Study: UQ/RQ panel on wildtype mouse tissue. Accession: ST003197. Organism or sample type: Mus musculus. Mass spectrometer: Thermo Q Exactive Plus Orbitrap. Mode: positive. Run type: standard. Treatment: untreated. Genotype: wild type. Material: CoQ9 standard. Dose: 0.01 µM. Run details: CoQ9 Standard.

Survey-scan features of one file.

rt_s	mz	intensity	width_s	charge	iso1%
528	638.6	1.9e4	1	-	-
528	600.6	1.6e4	4	-	-
528	791.6	1.2e4	2	-	-
528	829.6	1.2e4	2	-	-
528	833.6	9.9e3	8	-	-
528	686.4	4.4e4	3	-	-
528	668.6	3.0e4	2	-	-
528	628.5	2.2e4	3	-	-
528	704.5	1.1e4	2	-	-
528	689.5	1.0e4	3	-	-
528	772.6	9.3e3	17	-	-
528	844.7	8.7e3	15	-	-
528	620.4	4.0e4	3	-	-
528	634.5	3.6e4	11	-	-
528	657.5	1.6e4	2	-	-
528	642.5	1.5e4	2	-	-
528	633.5	1.4e4	3	-	-
528	697.6	1.2e4	2	-	-
528	714.7	9.0e3	2	-	-
528	646.8	1.3e4	1	-	-
529	696.7	2.5e4	6	-	-
529	703.5	1.9e4	1	-	-
529	661.5	9.4e3	1	-	-
529	850.7	8.7e3	4	-	-
529	641.4	1.6e4	8	-	-
529	847.6	1.0e4	6	-	-
529	804.6	8.6e3	3	-	-
529	682.8	8.5e3	3	-	-
529	646.8	1.4e4	1	-	-
529	757.6	1.0e4	3	-	-
529	807.6	9.3e3	3	-	-
529	717.5	1.0e4	4	-	-
530	668.6	3.2e4	1	-	-
530	797.6	1.2e4	1	-	-
530	907.3	8.5e3	3	-	-
530	611.6	9.3e3	2	-	-
530	770.6	9.3e3	5	-	-
530	780.6	9.0e3	13	-	-
530	642.5	1.5e4	3	1	64
530	771.6	1.1e4	3	-	-
530	829.6	1.1e4	2	-	-
530	845.6	9.8e3	2	-	-
530	852.7	8.8e3	9	-	-
530	857.7	2.5e4	4	-	-
530	799.6	2.4e4	42	-	-
530	943.7	2.4e4	2	-	-
530	657.5	1.6e4	3	-	-
530	955.7	1.5e4	2	-	-
530	600.6	1.4e4	1	1	47
530	877.7	1.4e4	3	-	-
530	661.5	1.2e4	2	-	-
530	820.6	8.6e3	3	-	-
530	646.8	1.5e4	2	-	-
530	639.6	1.2e4	6	-	-
530	789.9	1.1e4	33	-	-
530	689.5	1.1e4	2	-	-
530	877.7	1.0e4	8	-	-
530	618.6	9.8e3	2	-	-
530	643.5	8.5e3	2	-	-
531	634.5	3.1e4	1	-	-
531	678.6	3.0e4	1	-	-
531	888.7	1.3e4	5	-	-
531	698.8	1.3e4	3	-	-
531	662.7	9.1e3	1	-	-
531	682.8	9.1e3	2	-	-
531	668.6	2.7e4	1	-	-
531	613.6	3.4e4	1	-	-
531	757.6	1.3e4	3	-	-
531	697.6	1.3e4	1	-	-
531	964.7	8.6e3	4	-	-
531	771.5	1.0e4	4	-	-
531	610.2	9.2e3	4	-	-
531	604.6	1.9e4	1	-	-
531	829.6	1.0e4	3	-	-
531	684.4	8.8e3	4	-	-
532	610.6	2.0e4	1	-	-
532	731.5	1.1e4	10	-	-
532	697.6	1.0e4	1	-	-
532	704.5	9.4e3	5	-	-
532	700.6	8.5e3	3	-	-
532	696.6	2.3e4	1	1	55
532	628.5	2.2e4	1	-	-
532	638.6	1.8e4	2	-	-
532	633.6	8.8e3	6	-	-
532	657.5	1.4e4	1	-	-
532	656.5	9.1e3	1	-	-
532	696.6	2.3e4	1	1	53
533	628.5	2.3e4	5	-	-
533	773.6	1.7e4	1	-	-
533	642.5	1.5e4	1	-	-
533	862.6	8.8e3	13	-	-
533	877.7	9.2e3	2	-	-
533	646.8	1.3e4	1	-	-
533	661.5	1.1e4	4	-	-
533	704.5	9.9e3	3	-	-
533	700.5	8.9e3	2	-	-
533	696.6	2.7e4	1	-	-
533	757.6	9.9e3	2	-	-
533	620.4	4.0e4	5	-	-
533	642.5	1.5e4	1	-	-
533	817.6	9.3e3	3	-	-
533	729.4	8.9e3	4	-	-
534	604.6	1.9e4	3	-	-
534	646.7	1.2e4	1	-	-
534	931.7	4.0e4	10	1	57
534	882.7	3.7e4	65	-	-
534	927.7	2.8e4	13	-	-
534	610.6	2.6e4	4	1	30
534	801.6	2.1e4	4	-	-
534	641.4	1.8e4	2	-	-
534	657.5	1.7e4	2	-	-
534	859.7	1.7e4	4	1	77
534	954.7	1.4e4	3	-	-
534	829.6	1.4e4	3	-	-
534	843.7	1.4e4	5	-	-
534	659.5	1.3e4	1	-	-
534	662.7	1.3e4	2	-	-
534	757.6	1.3e4	1	-	-
534	900.7	1.3e4	2	-	-
534	833.4	1.2e4	5	1	70
534	971.7	1.1e4	13	-	-
534	845.6	1.1e4	1	-	-
534	682.8	1.1e4	2	-	-
534	770.6	9.6e3	2	-	-
534	915.7	4.8e4	72	-	-
534	857.7	2.5e4	3	-	-
534	632.7	2.1e4	1	-	-
534	840.7	1.7e4	4	-	-
534	835.6	1.7e4	8	1	69
534	611.6	1.5e4	8	-	-
534	833.6	1.4e4	3	1	59
534	730.7	1.3e4	5	-	-
534	956.7	1.2e4	3	-	-
534	782.7	1.1e4	5	-	-
534	975.8	1.0e4	8	-	-
534	648.8	1.0e4	4	-	-
534	826.6	1.0e4	4	-	-
534	746.7	8.7e3	6	-	-
534	696.6	2.5e4	2	-	-
534	969.7	1.4e4	8	1	82
534	771.6	1.4e4	2	-	-
534	948.7	1.3e4	4	-	-
534	850.7	9.6e3	4	-	-
535	943.7	2.3e4	10	-	-
535	825.6	1.7e4	5	-	-
535	888.7	1.2e4	2	-	-
535	757.6	1.2e4	1	-	-
535	877.7	1.0e4	3	-	-
535	618.6	8.8e3	1	-	-
535	803.6	1.3e4	2	-	-
535	659.5	1.1e4	1	-	-
535	968.7	9.6e3	2	-	-
535	874.8	9.5e3	3	-	-
535	846.6	9.3e3	10	-	-
535	668.6	2.7e4	1	-	-
535	697.6	1.0e4	1	-	-
535	918.7	4.4e4	174	-	-
535	683.4	2.4e4	67	-	-
535	632.6	2.2e4	4	-	-
535	857.7	2.2e4	1	-	-
535	698.8	1.4e4	3	-	-
535	619.5	1.3e4	1	-	-
535	704.5	1.0e4	6	-	-
536	686.4	5.3e4	10	-	-
536	649.5	2.1e4	8	-	-
536	699.4	1.1e4	13	-	-
536	682.8	9.1e3	4	-	-
536	642.5	1.4e4	4	-	-
536	771.6	1.3e4	1	1	69
536	843.7	1.3e4	1	-	-
536	738.5	9.9e3	4	-	-
536	620.4	4.4e4	2	-	-
536	629.5	2.2e4	4	-	-
536	638.6	2.0e4	3	-	-
536	773.6	2.0e4	9	-	-
536	853.6	1.8e4	5	-	-
536	600.6	1.8e4	6	-	-
536	657.5	1.7e4	1	-	-
536	856.7	1.5e4	4	-	-
536	689.5	1.1e4	8	-	-
536	672.5	2.2e4	68	-	-
537	757.6	1.2e4	3	-	-
537	700.5	9.9e3	3	-	-
537	641.4	1.8e4	3	-	-
537	697.7	1.3e4	3	-	-
537	855.6	2.5e4	14	-	-
537	857.7	2.3e4	1	-	-
537	631.6	1.4e4	1	-	-
537	771.6	1.4e4	1	-	-
537	829.6	1.3e4	2	-	-
537	888.7	1.3e4	3	-	-
537	661.5	1.2e4	3	-	-
537	616.6	3.0e4	38	1	17
537	668.6	2.6e4	1	-	-
537	630.8	2.1e4	3	1	18
537	646.8	2.0e4	2	1	24
537	614.8	1.6e4	2	-	-
537	888.8	1.5e4	3	-	-
537	659.5	1.4e4	3	-	-
537	714.7	1.3e4	3	1	40
